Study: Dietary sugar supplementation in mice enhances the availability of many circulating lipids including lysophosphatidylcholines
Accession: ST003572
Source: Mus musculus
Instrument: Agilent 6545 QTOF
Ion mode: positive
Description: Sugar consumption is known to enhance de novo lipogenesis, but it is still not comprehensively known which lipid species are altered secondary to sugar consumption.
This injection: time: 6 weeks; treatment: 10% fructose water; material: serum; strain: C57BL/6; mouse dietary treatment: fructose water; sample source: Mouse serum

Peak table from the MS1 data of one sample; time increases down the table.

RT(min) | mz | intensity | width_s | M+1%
3.62 | 572.4 | 4.4e2 | 15 | -
3.64 | 516.4 | 9.8e2 | 13 | -
3.65 | 628.4 | 2.1e3 | 10 | 42
3.66 | 550.3 | 4.1e2 | 8 | -
3.66 | 573.4 | 3.7e2 | 2 | -
3.66 | 566.3 | 6.5e2 | 8 | -
3.66 | 591.3 | 6.4e2 | 8 | -
3.67 | 296.3 | 9.5e2 | 9 | -
3.69 | 590.3 | 2.3e3 | 6 | -
3.69 | 766.3 | 9.5e2 | 8 | -
3.69 | 315.3 | 8.4e2 | 10 | -
3.69 | 502.4 | 7.6e2 | 10 | -
3.69 | 284.3 | 6.0e2 | 11 | -
3.70 | 578.4 | 4.0e2 | 11 | -
3.71 | 585.4 | 6.2e2 | 8 | -
3.71 | 501.4 | 2.2e3 | 16 | -
3.71 | 523.3 | 6.1e2 | 7 | -
3.73 | 584.4 | 1.2e3 | 11 | -
3.73 | 542.3 | 6.6e2 | 8 | -
3.73 | 442.4 | 5.8e2 | 10 | -
3.73 | 185.1 | 5.1e2 | 15 | -
3.74 | 620.4 | 3.9e2 | 9 | -
3.75 | 268.3 | 8.7e2 | 17 | -
3.75 | 333.3 | 4.5e2 | 10 | -
3.76 | 192.2 | 4.4e2 | 7 | -
3.76 | 541.3 | 3.8e2 | 8 | -
3.77 | 214.2 | 3.9e2 | 6 | -
3.77 | 543.3 | 3.5e2 | 12 | -
3.79 | 332.3 | 1.7e3 | 10 | -
3.79 | 448.3 | 6.2e2 | 9 | -
3.79 | 362.3 | 4.2e2 | 9 | -
3.80 | 502.4 | 4.6e2 | 5 | -
3.80 | 1144.7 | 4.4e2 | 8 | -
3.81 | 540.3 | 7.4e2 | 10 | -
3.81 | 576.4 | 6.5e2 | 8 | -
3.81 | 530.4 | 4.3e2 | 22 | -
3.81 | 792.1 | 8.1e2 | 9 | -
3.81 | 777.3 | 5.8e2 | 10 | -
3.82 | 814.1 | 7.6e2 | 10 | -
3.82 | 511.4 | 4.0e2 | 6 | -
